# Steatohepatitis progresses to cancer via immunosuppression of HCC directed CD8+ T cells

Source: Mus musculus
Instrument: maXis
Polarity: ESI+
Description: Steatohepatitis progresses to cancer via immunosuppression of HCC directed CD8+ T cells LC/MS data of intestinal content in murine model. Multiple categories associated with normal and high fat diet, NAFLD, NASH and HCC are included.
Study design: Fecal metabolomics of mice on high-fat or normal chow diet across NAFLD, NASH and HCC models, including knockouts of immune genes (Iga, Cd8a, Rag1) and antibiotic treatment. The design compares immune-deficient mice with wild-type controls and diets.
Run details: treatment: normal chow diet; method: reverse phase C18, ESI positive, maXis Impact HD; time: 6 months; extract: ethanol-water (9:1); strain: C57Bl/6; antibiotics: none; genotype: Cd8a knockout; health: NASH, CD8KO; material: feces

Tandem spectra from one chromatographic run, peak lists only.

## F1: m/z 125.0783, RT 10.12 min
+++ [> 33 %]: m/z 116.971; 78.030

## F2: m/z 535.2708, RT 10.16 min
+++ [> 33 %]: m/z 535.272
++ [8–33 %]: m/z 476.257; 142.026
+ [≤ 8 %]: m/z 532.372; 507.357; 463.280; 447.260; 447.207; 397.379; 120.087

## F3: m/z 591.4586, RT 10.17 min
+++ [> 33 %]: m/z 591.460
++ [8–33 %]: m/z 533.256
+ [≤ 8 %]: m/z 534.258; 461.235; 460.222; 446.210; 431.188; 321.244; 293.208; 205.097

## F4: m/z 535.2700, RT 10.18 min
+++ [> 33 %]: m/z 535.271
++ [8–33 %]: m/z 476.255; 397.366; 142.025
+ [≤ 8 %]: m/z 533.372; 461.235; 433.242; 417.371; 398.381; 281.079

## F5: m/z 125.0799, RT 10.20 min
+++ [> 33 %]: m/z 125.079
++ [8–33 %]: m/z 80.051

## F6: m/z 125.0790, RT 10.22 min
+++ [> 33 %]: m/z 125.082
++ [8–33 %]: m/z 122.965; 122.040; 116.968; 102.970; 87.027; 84.956; 80.050
+ [≤ 8 %]: m/z 117.960

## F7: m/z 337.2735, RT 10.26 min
+++ [> 33 %]: m/z 337.274
+ [≤ 8 %]: m/z 331.134; 321.306; 315.249; 303.240; 303.202; 295.193; 167.024; 150.067; 131.005

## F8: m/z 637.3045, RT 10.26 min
+++ [> 33 %]: m/z 637.305; 635.484
++ [8–33 %]: m/z 582.250; 581.244; 393.087; 337.234
+ [≤ 8 %]: m/z 635.419; 525.176; 338.238; 337.023

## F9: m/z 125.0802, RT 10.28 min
+++ [> 33 %]: m/z 116.972; 102.969; 84.957

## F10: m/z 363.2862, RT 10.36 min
+++ [> 33 %]: m/z 363.286
+ [≤ 8 %]: m/z 361.357; 360.154; 352.220; 344.165; 338.206; 310.158; 158.952; 149.136; 86.093

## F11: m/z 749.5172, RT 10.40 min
+++ [> 33 %]: m/z 749.519
++ [8–33 %]: m/z 407.239; 184.072
+ [≤ 8 %]: m/z 747.552; 747.493; 746.552; 745.506; 408.239; 365.264; 363.248

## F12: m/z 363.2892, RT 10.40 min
+++ [> 33 %]: m/z 363.291
+ [≤ 8 %]: m/z 358.223; 168.085; 165.075; 158.091; 151.097; 123.115; 112.987; 106.020; 75.025

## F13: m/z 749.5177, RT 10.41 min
+++ [> 33 %]: m/z 749.519
++ [8–33 %]: m/z 407.240; 365.267; 184.076
+ [≤ 8 %]: m/z 746.606; 745.499; 577.513; 366.269; 363.255; 264.157

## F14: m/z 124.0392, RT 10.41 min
+++ [> 33 %]: m/z 124.039
+ [≤ 8 %]: m/z 80.046

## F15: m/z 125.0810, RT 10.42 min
+++ [> 33 %]: m/z 125.081
++ [8–33 %]: m/z 116.973; 100.950; 98.058; 78.030

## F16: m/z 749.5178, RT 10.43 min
+++ [> 33 %]: m/z 749.516
++ [8–33 %]: m/z 407.244; 365.270; 184.073
+ [≤ 8 %]: m/z 747.525; 746.602; 746.519; 407.208; 366.272; 339.291

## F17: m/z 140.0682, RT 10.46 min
+++ [> 33 %]: m/z 140.071
++ [8–33 %]: m/z 127.979; 116.972; 96.078; 79.023
+ [≤ 8 %]: m/z 106.059

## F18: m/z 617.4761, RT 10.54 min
+++ [> 33 %]: m/z 617.477
++ [8–33 %]: m/z 615.463; 614.453; 321.243; 319.225
+ [≤ 8 %]: m/z 615.529; 615.382; 597.396; 544.985; 317.205

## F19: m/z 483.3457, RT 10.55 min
+++ [> 33 %]: m/z 483.345; 481.369
++ [8–33 %]: m/z 481.276; 443.272; 341.238; 339.226; 335.007; 323.271; 187.038; 177.130

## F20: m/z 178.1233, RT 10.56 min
+++ [> 33 %]: m/z 178.125
++ [8–33 %]: m/z 119.048
+ [≤ 8 %]: m/z 172.025; 161.066; 138.100; 134.093; 119.121

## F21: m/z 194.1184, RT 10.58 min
+++ [> 33 %]: m/z 194.122; 135.042
++ [8–33 %]: m/z 165.113; 153.135
+ [≤ 8 %]: m/z 172.975; 170.961; 165.053; 124.953

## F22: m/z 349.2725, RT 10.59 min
+++ [> 33 %]: m/z 349.271
++ [8–33 %]: m/z 347.170; 129.077
+ [≤ 8 %]: m/z 331.063; 311.331; 293.209; 261.960; 261.079; 199.166; 179.141

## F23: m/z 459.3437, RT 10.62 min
+++ [> 33 %]: m/z 459.346
+ [≤ 8 %]: m/z 443.365; 351.294; 290.188; 282.105; 231.961; 204.101; 155.086; 147.114; 123.123

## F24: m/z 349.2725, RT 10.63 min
+++ [> 33 %]: m/z 349.272
++ [8–33 %]: m/z 347.183
+ [≤ 8 %]: m/z 334.318; 329.169; 316.198; 288.115; 245.148; 216.992; 201.166; 179.107

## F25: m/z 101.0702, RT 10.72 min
+++ [> 33 %]: m/z 101.070
+ [≤ 8 %]: m/z 86.938; 79.995; 79.017

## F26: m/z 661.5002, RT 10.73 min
+++ [> 33 %]: m/z 661.500; 337.238
++ [8–33 %]: m/z 659.494
+ [≤ 8 %]: m/z 659.440; 659.375; 520.465; 347.258; 338.236; 307.274; 279.230

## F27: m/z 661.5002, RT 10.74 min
+++ [> 33 %]: m/z 661.502; 337.238
++ [8–33 %]: m/z 658.483; 347.255; 338.236
+ [≤ 8 %]: m/z 659.869; 659.484; 339.250; 187.076; 81.072

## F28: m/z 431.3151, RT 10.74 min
+++ [> 33 %]: m/z 431.316
+ [≤ 8 %]: m/z 429.404; 415.331; 402.279; 221.089; 218.045; 191.108; 153.992; 135.108; 82.071

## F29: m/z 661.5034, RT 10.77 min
+++ [> 33 %]: m/z 661.501; 337.235
++ [8–33 %]: m/z 347.252
+ [≤ 8 %]: m/z 659.482; 348.260; 338.237; 216.065

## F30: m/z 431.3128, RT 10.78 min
+++ [> 33 %]: m/z 431.310
++ [8–33 %]: m/z 429.356; 429.322; 359.177; 334.695; 252.150; 234.166; 194.997; 185.135; 149.136

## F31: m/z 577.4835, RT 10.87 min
+++ [> 33 %]: m/z 577.483
++ [8–33 %]: m/z 575.384; 95.084
+ [≤ 8 %]: m/z 575.481; 575.283; 279.236; 243.205; 109.101; 83.083; 81.069

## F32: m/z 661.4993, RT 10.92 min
+++ [> 33 %]: m/z 661.504; 337.235
++ [8–33 %]: m/z 659.496; 659.434; 522.494; 347.267; 216.064
+ [≤ 8 %]: m/z 524.503; 338.185; 129.061

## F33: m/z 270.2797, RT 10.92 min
+++ [> 33 %]: m/z 270.283
++ [8–33 %]: m/z 242.906; 230.143; 214.168; 214.094; 186.943; 131.005; 130.980; 98.955
+ [≤ 8 %]: m/z 135.007

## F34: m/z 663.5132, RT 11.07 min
+++ [> 33 %]: m/z 663.518; 661.500
++ [8–33 %]: m/z 524.502; 523.491; 522.492; 337.244
+ [≤ 8 %]: m/z 551.342; 522.671; 363.244; 294.273

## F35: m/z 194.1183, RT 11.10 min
+++ [> 33 %]: m/z 194.116
++ [8–33 %]: m/z 177.096; 177.014; 152.096; 150.131; 138.126; 135.045
+ [≤ 8 %]: m/z 151.086

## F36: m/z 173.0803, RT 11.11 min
+++ [> 33 %]: m/z 173.079
++ [8–33 %]: m/z 169.951; 130.065; 90.982
+ [≤ 8 %]: m/z 113.067; 89.903

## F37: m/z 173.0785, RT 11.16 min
+++ [> 33 %]: m/z 173.081
++ [8–33 %]: m/z 153.954; 133.936; 130.062
+ [≤ 8 %]: m/z 154.966

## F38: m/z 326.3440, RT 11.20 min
+++ [> 33 %]: m/z 326.345
++ [8–33 %]: m/z 256.265
+ [≤ 8 %]: m/z 286.289; 285.279; 279.909; 267.269; 246.239; 233.898; 214.003; 166.169

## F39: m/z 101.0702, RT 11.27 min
+++ [> 33 %]: m/z 101.070
+ [≤ 8 %]: m/z 98.003

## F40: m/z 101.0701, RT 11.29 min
+++ [> 33 %]: m/z 101.070
+ [≤ 8 %]: m/z 89.003; 83.085

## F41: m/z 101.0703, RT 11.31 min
+++ [> 33 %]: m/z 101.071
++ [8–33 %]: m/z 98.009
+ [≤ 8 %]: m/z 98.505

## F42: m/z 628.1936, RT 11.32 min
+++ [> 33 %]: m/z 372.095; 371.104; 356.074; 355.072; 299.061; 285.010; 225.044; 223.063
++ [8–33 %]: m/z 445.114; 300.061

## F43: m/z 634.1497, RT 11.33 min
+++ [> 33 %]: m/z 634.152
++ [8–33 %]: m/z 632.473; 632.435; 494.498; 374.096; 373.098; 363.018; 359.089; 337.184; 267.017

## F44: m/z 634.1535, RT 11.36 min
+++ [> 33 %]: m/z 634.157
++ [8–33 %]: m/z 632.499; 631.466; 494.493; 358.074; 357.067; 335.233; 301.061; 286.013; 225.048

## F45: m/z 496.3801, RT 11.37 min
+++ [> 33 %]: m/z 496.377
++ [8–33 %]: m/z 477.444; 452.319; 399.283; 386.971; 303.151; 296.214; 239.131; 228.141; 195.104

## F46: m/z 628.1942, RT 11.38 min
+++ [> 33 %]: m/z 372.101; 371.103; 223.064
++ [8–33 %]: m/z 445.122; 373.101; 357.067; 356.081; 355.072; 299.063; 285.012

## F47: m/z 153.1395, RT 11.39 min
+++ [> 33 %]: m/z 153.139
++ [8–33 %]: m/z 133.926; 126.058; 109.100
+ [≤ 8 %]: m/z 115.979; 110.070

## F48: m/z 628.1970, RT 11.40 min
+++ [> 33 %]: m/z 371.103; 355.069; 299.059; 223.063
++ [8–33 %]: m/z 447.111; 445.122; 359.033; 285.014; 281.052; 225.047

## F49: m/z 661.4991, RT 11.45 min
+++ [> 33 %]: m/z 661.501
+ [≤ 8 %]: m/z 659.464; 553.509; 551.331; 522.485; 498.476; 495.253; 383.144; 294.964; 84.102

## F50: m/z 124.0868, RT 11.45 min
+++ [> 33 %]: m/z 124.086
+ [≤ 8 %]: m/z 115.966

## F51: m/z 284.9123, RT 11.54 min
+++ [> 33 %]: m/z 283.241; 283.077; 281.887; 266.257; 262.310; 243.884; 176.963; 117.956; 116.102; 83.084

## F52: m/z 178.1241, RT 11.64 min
+++ [> 33 %]: m/z 178.123
++ [8–33 %]: m/z 119.049
+ [≤ 8 %]: m/z 171.952; 153.933; 138.062; 136.044; 135.927; 120.050; 112.908; 91.054

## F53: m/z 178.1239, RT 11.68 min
+++ [> 33 %]: m/z 178.125
++ [8–33 %]: m/z 135.930; 119.051
+ [≤ 8 %]: m/z 136.931; 135.122; 92.058

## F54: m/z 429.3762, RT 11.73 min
+++ [> 33 %]: m/z 429.374
++ [8–33 %]: m/z 427.266; 412.360; 411.360; 353.317; 121.102; 83.084
+ [≤ 8 %]: m/z 192.185; 175.115; 145.096

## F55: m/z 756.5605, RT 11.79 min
+++ [> 33 %]: m/z 756.558; 184.075
+ [≤ 8 %]: m/z 754.925; 754.554; 753.572; 753.507; 753.449; 703.554; 585.061; 166.068

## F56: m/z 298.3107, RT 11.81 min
+++ [> 33 %]: m/z 298.313
++ [8–33 %]: m/z 184.895
+ [≤ 8 %]: m/z 296.144; 283.894; 260.109; 235.896; 231.096; 228.033; 159.970; 153.054

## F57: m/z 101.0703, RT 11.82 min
+++ [> 33 %]: m/z 101.071
++ [8–33 %]: m/z 98.007

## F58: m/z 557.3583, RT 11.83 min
+++ [> 33 %]: m/z 557.361
++ [8–33 %]: m/z 554.476; 532.302; 420.227; 403.185; 398.324; 373.107; 351.151; 299.077; 276.154

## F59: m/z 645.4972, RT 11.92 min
+++ [> 33 %]: m/z 645.505; 643.503
++ [8–33 %]: m/z 642.467; 508.512; 347.259; 147.116
+ [≤ 8 %]: m/z 624.439; 404.224; 284.826; 137.060

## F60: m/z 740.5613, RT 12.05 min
+++ [> 33 %]: m/z 740.567
++ [8–33 %]: m/z 738.549; 184.074
+ [≤ 8 %]: m/z 737.522; 736.594; 579.526; 578.520; 467.379; 175.038; 120.085

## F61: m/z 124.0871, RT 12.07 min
+++ [> 33 %]: m/z 124.087
+ [≤ 8 %]: m/z 116.966

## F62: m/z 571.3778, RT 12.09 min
+++ [> 33 %]: m/z 571.376
++ [8–33 %]: m/z 504.313; 434.234; 433.239; 354.238; 313.291; 264.275
+ [≤ 8 %]: m/z 432.848; 290.923; 277.251

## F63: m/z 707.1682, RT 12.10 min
+++ [> 33 %]: m/z 707.171
++ [8–33 %]: m/z 447.115; 431.087; 373.100; 372.105; 371.103; 356.072; 299.066
+ [≤ 8 %]: m/z 704.210; 355.070

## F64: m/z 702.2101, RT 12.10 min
+++ [> 33 %]: m/z 445.122; 371.103; 359.031; 356.069; 355.068; 299.063; 285.012; 281.052; 225.044; 223.063

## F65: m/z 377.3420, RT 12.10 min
+++ [> 33 %]: m/z 377.338
++ [8–33 %]: m/z 371.315; 361.294; 320.203; 319.725; 293.076; 226.957; 210.007; 123.084; 111.043

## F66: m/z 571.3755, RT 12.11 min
+++ [> 33 %]: m/z 571.380
++ [8–33 %]: m/z 503.321; 435.241; 434.237; 433.235; 391.184; 298.112
+ [≤ 8 %]: m/z 557.443; 349.178; 323.131

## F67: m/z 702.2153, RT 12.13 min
+++ [> 33 %]: m/z 429.094; 371.100; 359.030; 355.070; 299.063; 285.010; 281.049; 225.044; 223.064
++ [8–33 %]: m/z 445.121

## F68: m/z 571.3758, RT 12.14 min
+++ [> 33 %]: m/z 571.376
++ [8–33 %]: m/z 568.346; 459.251; 433.230; 363.200; 101.083
+ [≤ 8 %]: m/z 568.429; 419.252; 366.190; 296.110

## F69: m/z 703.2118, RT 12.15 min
+++ [> 33 %]: m/z 447.119; 445.121; 429.086; 372.098; 371.102; 356.072; 355.072; 299.064; 285.011; 223.064

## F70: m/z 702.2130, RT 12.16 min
+++ [> 33 %]: m/z 445.119; 371.100; 355.071
++ [8–33 %]: m/z 446.121; 429.092; 372.104; 359.029; 300.064; 299.062; 223.066

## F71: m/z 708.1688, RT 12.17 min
+++ [> 33 %]: m/z 708.176
++ [8–33 %]: m/z 706.514; 704.529; 448.116; 447.104; 374.099; 313.263; 300.067; 227.049; 133.091

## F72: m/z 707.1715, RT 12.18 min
+++ [> 33 %]: m/z 707.170
++ [8–33 %]: m/z 447.117; 446.125; 373.095; 371.104; 360.026; 357.067; 313.274; 224.061; 223.066

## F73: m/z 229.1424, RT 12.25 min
+++ [> 33 %]: m/z 208.076; 195.133; 189.115; 186.987; 184.887; 145.952; 98.042

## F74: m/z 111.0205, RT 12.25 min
+++ [> 33 %]: m/z 109.019; 108.010; 107.013; 106.014; 105.002; 97.069; 97.009; 88.004
++ [8–33 %]: m/z 100.016

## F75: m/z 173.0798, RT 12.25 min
+++ [> 33 %]: m/z 173.078
++ [8–33 %]: m/z 130.062; 130.038
+ [≤ 8 %]: m/z 142.074; 132.988; 128.106

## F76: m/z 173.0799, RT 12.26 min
+++ [> 33 %]: m/z 173.080
++ [8–33 %]: m/z 151.944; 130.059
+ [≤ 8 %]: m/z 133.933; 132.100; 131.068

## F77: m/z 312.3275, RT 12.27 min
+++ [> 33 %]: m/z 312.330
++ [8–33 %]: m/z 288.847; 266.286; 223.069
+ [≤ 8 %]: m/z 182.083; 175.035; 171.138; 162.139; 109.101; 97.054

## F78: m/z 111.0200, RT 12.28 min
+++ [> 33 %]: m/z 109.015; 106.016; 101.014; 100.012; 97.010; 88.004
++ [8–33 %]: m/z 93.044; 81.039

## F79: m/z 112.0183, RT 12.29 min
+++ [> 33 %]: m/z 109.018; 100.011; 98.007; 97.010; 88.004
++ [8–33 %]: m/z 110.014; 106.015; 96.981; 89.003; 78.998

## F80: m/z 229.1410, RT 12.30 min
+++ [> 33 %]: m/z 229.139
++ [8–33 %]: m/z 211.123; 190.094; 186.932; 169.127; 163.958; 161.026; 149.088; 137.989; 131.967

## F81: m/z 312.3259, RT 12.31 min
+++ [> 33 %]: m/z 293.211; 265.246; 247.235; 223.024; 210.136; 175.035; 150.108; 127.111; 123.114; 118.006

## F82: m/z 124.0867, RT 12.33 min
+++ [> 33 %]: m/z 124.087
+ [≤ 8 %]: m/z 83.060

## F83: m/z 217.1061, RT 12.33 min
+++ [> 33 %]: m/z 217.105
++ [8–33 %]: m/z 135.929; 133.931
+ [≤ 8 %]: m/z 192.974; 174.964; 160.084; 151.939; 90.976; 80.947

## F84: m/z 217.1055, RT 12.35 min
+++ [> 33 %]: m/z 217.107
++ [8–33 %]: m/z 151.942; 133.931; 80.946
+ [≤ 8 %]: m/z 159.058; 153.933; 148.937; 116.972; 87.881; 82.942

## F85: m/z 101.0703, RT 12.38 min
+++ [> 33 %]: m/z 101.070
++ [8–33 %]: m/z 98.006
+ [≤ 8 %]: m/z 89.003

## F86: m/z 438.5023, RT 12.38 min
+++ [> 33 %]: m/z 438.503
+ [≤ 8 %]: m/z 408.172; 286.138; 284.970; 256.079; 184.049; 184.011; 150.969; 123.115; 85.101

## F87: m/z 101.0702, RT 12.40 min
+++ [> 33 %]: m/z 101.071
++ [8–33 %]: m/z 98.008
+ [≤ 8 %]: m/z 88.999

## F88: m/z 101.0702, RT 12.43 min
+++ [> 33 %]: m/z 101.070
+ [≤ 8 %]: m/z 98.999; 98.011

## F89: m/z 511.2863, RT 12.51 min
+++ [> 33 %]: m/z 511.287; 142.938
++ [8–33 %]: m/z 509.547; 509.419; 508.536; 443.311; 363.179
+ [≤ 8 %]: m/z 509.256; 442.371; 160.947

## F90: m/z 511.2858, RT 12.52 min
+++ [> 33 %]: m/z 508.546; 443.314; 142.940
++ [8–33 %]: m/z 509.503; 509.369; 508.514; 461.362; 212.925; 165.168; 142.027

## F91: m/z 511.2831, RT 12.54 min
+++ [> 33 %]: m/z 142.941
++ [8–33 %]: m/z 509.553; 509.505; 508.547; 469.336; 443.311; 362.350; 257.034; 233.224; 142.914

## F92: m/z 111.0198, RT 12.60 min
+++ [> 33 %]: m/z 97.010
++ [8–33 %]: m/z 111.019; 109.074; 106.016; 101.012; 100.012; 98.007; 88.003; 83.062

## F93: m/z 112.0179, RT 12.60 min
+++ [> 33 %]: m/z 109.018; 106.014; 100.012; 98.004; 97.011; 88.997; 88.003
++ [8–33 %]: m/z 110.019; 101.013; 99.004

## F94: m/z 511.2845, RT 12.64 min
+++ [> 33 %]: m/z 511.283; 142.940
++ [8–33 %]: m/z 509.564; 509.311; 508.540; 358.335; 256.272; 193.088; 160.956; 142.914

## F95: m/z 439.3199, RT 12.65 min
+++ [> 33 %]: m/z 439.321; 173.024
++ [8–33 %]: m/z 437.398; 191.034
+ [≤ 8 %]: m/z 437.180; 380.166; 321.216; 306.892; 219.145; 82.939

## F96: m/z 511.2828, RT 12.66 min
+++ [> 33 %]: m/z 142.939
++ [8–33 %]: m/z 511.286; 508.586; 508.543
+ [≤ 8 %]: m/z 489.818; 384.099; 302.816; 258.197; 188.105; 160.951

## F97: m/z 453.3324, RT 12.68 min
+++ [> 33 %]: m/z 453.334; 187.040
++ [8–33 %]: m/z 451.205; 436.194; 335.157; 280.134; 260.025; 188.047; 183.046; 176.035

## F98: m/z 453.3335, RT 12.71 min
+++ [> 33 %]: m/z 453.334; 187.036
++ [8–33 %]: m/z 451.269; 188.043; 183.043
+ [≤ 8 %]: m/z 438.357; 437.432; 298.308; 205.062; 127.020

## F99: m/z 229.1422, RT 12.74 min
+++ [> 33 %]: m/z 229.141
++ [8–33 %]: m/z 187.988; 186.978; 148.086; 90.976
+ [≤ 8 %]: m/z 184.896; 171.083; 160.122; 145.054; 127.967

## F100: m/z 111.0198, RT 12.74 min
+++ [> 33 %]: m/z 98.009; 97.008; 88.004
++ [8–33 %]: m/z 109.072; 109.017; 100.012; 78.995
+ [≤ 8 %]: m/z 97.105
